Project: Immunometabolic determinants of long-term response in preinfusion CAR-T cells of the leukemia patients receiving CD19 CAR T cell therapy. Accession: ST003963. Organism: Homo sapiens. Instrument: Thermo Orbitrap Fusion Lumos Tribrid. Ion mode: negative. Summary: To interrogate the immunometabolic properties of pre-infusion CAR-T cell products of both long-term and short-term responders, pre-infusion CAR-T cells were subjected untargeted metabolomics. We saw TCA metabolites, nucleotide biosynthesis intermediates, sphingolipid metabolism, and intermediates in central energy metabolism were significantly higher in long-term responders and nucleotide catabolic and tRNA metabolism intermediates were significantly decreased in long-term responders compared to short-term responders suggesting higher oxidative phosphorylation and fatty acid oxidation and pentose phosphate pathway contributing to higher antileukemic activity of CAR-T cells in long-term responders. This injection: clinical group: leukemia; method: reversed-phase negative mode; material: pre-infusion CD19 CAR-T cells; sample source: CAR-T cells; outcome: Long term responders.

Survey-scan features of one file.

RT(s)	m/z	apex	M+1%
29	202.0994	1.2e5	-
29	202.0510	9.9e4	-
29	201.6859	9.7e4	-
32	123.9465	3.0e5	-
32	395.7808	8.3e4	-
32	156.8951	7.7e4	-
32	202.4719	7.1e4	-
33	205.9352	1.3e5	-
33	348.8596	8.2e4	-
33	566.7715	5.5e4	-
33	161.8942	5.2e4	-
33	188.8881	5.2e4	-
33	492.7712	5.2e4	-
33	252.9163	3.1e5	-
33	309.8566	3.0e5	-
33	114.9342	2.8e5	-
33	469.7812	2.5e5	16
33	500.7846	1.9e5	15
33	350.8585	1.6e5	-
33	242.8874	1.1e5	-
33	311.8520	1.1e5	-
33	285.9087	1.1e5	-
33	127.8703	1.1e5	-
33	137.8991	1.1e5	-
33	202.1025	9.9e4	-
33	278.8532	9.8e4	-
33	143.9356	9.6e4	-
33	615.7119	9.5e4	20
33	306.8593	8.8e4	-
33	163.9415	8.4e4	-
33	160.8929	8.4e4	-
33	223.9020	8.4e4	-
33	159.8940	7.8e4	-
33	324.8588	7.5e4	-
33	173.8715	7.0e4	-
33	141.9127	6.0e4	-
33	116.9331	5.9e4	-
33	229.8745	5.6e4	-
33	184.8899	5.1e4	-
33	164.8958	4.9e4	-
33	467.7860	4.8e4	-
34	217.8655	3.4e5	-
34	239.9030	2.4e5	-
34	100.9336	2.1e5	-
34	192.9291	2.0e5	-
34	102.9488	2.0e5	-
34	118.9269	1.9e5	8
34	101.9412	1.8e5	-
34	146.9236	1.8e5	-
34	198.9374	1.3e5	-
34	407.7815	1.1e5	-
34	342.8250	1.1e5	-
34	257.9137	8.5e4	-
34	259.8560	8.5e4	-
34	122.8942	8.4e4	-
34	194.9248	8.4e4	-
34	224.9213	8.0e4	-
34	241.8921	7.5e4	-
34	106.9438	7.3e4	-
34	148.9189	6.9e4	-
34	202.0424	6.8e4	-
34	187.8892	5.5e4	-
34	219.8624	5.3e4	-
34	205.8390	2.0e5	-
34	125.8733	1.8e5	-
34	157.8632	1.1e5	-
34	159.8603	6.5e4	-
34	209.8333	5.9e4	-
34	377.8440	5.8e4	-
35	202.4750	1.1e5	-
36	201.6872	6.9e4	-
37	420.8413	3.0e5	-
37	537.7688	4.9e4	-
38	262.8512	8.2e4	-
38	174.8640	6.7e4	-
38	116.9321	6.4e4	-
38	118.9328	6.2e4	-
39	114.9341	2.9e5	-
39	378.7785	2.4e5	13
39	132.9235	1.8e5	-
39	216.8536	1.7e5	-
39	353.8560	1.2e5	-
39	356.8306	9.6e4	-
39	446.7659	7.5e4	-
40	123.9465	2.7e5	-
40	463.7683	5.1e4	-
42	202.4751	8.5e4	-
42	197.8087	7.0e4	-
42	251.8222	5.4e4	-
42	195.8114	5.3e4	-
45	174.9264	6.3e4	-
45	100.9337	3.2e5	-
45	114.9342	2.8e5	-
45	134.8947	2.2e5	-
45	202.0993	1.9e5	-
45	421.8372	1.7e5	26
45	420.8893	1.3e5	-
45	119.9076	1.2e5	-
45	163.8976	1.1e5	-
45	375.8314	1.1e5	-
45	467.8355	1.0e5	-
45	320.8866	9.7e4	-
45	265.8774	9.2e4	-
45	482.8117	9.1e4	-
45	535.8188	9.0e4	50
45	246.9598	8.8e4	29
45	317.9172	7.5e4	-
45	468.8326	7.4e4	-
45	291.8837	7.4e4	-
45	534.8213	6.9e4	-
45	147.9470	6.7e4	-
45	130.9366	6.2e4	-
45	294.8802	6.0e4	-
45	284.8287	5.9e4	-
45	425.8332	5.8e4	-
45	136.8918	5.6e4	-
45	464.8387	5.5e4	-
45	208.9344	5.4e4	-
46	202.0612	2.6e5	-
46	148.9499	1.8e5	14
46	418.8903	1.7e5	-
46	808.3120	1.3e5	-
46	347.8366	1.2e5	-
46	246.8865	1.1e5	-
46	308.9053	1.1e5	20
46	273.9109	1.0e5	-
46	231.9165	8.0e4	-
46	580.8144	6.4e4	58
46	164.9276	5.3e4	-
46	321.9117	4.9e4	-
46	101.9338	4.8e4	-
46	405.8640	2.2e5	-
46	289.9492	2.1e5	-
46	175.9688	1.2e5	-
46	290.9492	9.5e4	-
46	344.8906	8.0e4	-
46	422.8863	7.0e4	-
46	291.9470	6.8e4	-
47	503.8670	2.0e5	42
47	184.9036	1.3e5	-
47	264.9275	6.2e4	-
47	116.9336	6.0e4	-
47	349.9066	5.3e4	-
47	402.9168	3.2e5	29
47	387.9407	2.3e5	-
47	388.9375	2.1e5	28
47	146.9614	1.5e5	-
47	298.8839	1.4e5	33
47	519.8443	1.2e5	32
47	516.8973	1.0e5	45
47	232.9066	7.5e4	-
47	502.9186	7.2e4	38
47	434.8669	7.1e4	-
47	419.8912	6.6e4	-
47	276.9539	6.2e4	-
47	415.8116	5.5e4	40
47	314.8613	4.9e4	-
48	102.9888	1.4e5	-
48	262.9302	1.2e5	-
48	244.9639	6.5e4	-
48	156.9631	6.3e4	-
48	571.8540	6.0e4	-
49	457.8742	2.0e5	-
49	470.9045	8.2e4	41
49	459.8720	5.5e4	-
49	345.8908	5.1e4	-
49	343.8937	2.8e5	-
49	340.9464	1.8e5	29
49	356.9241	9.2e4	-
49	525.8615	8.7e4	-
49	252.8908	8.1e4	-
49	298.8964	7.3e4	-
49	489.8258	5.2e4	-
50	408.9341	3.5e5	-
50	242.9436	3.5e5	-
50	132.9236	3.4e5	-
50	544.9093	3.0e5	-
50	479.8687	2.1e5	-
50	303.9130	1.2e5	-
50	329.8386	1.1e5	-
50	396.8920	3.6e5	-
50	326.9038	3.2e5	-
50	462.8792	2.9e5	-
50	433.8761	2.9e5	-
50	274.8859	2.8e5	-
50	598.8545	2.8e5	-
50	184.9165	2.6e5	-
50	328.9045	1.5e5	-
50	297.9008	1.4e5	-
50	398.8874	1.3e5	-
50	258.9160	1.3e5	-
51	781.8644	3.6e5	-
51	650.8685	3.5e5	-
51	849.8521	3.5e5	-
51	546.8362	3.2e5	-
51	718.8561	3.1e5	-
51	202.0451	3.0e5	-
51	779.8255	2.8e5	-
51	886.7743	2.7e5	-
51	711.8390	2.6e5	-
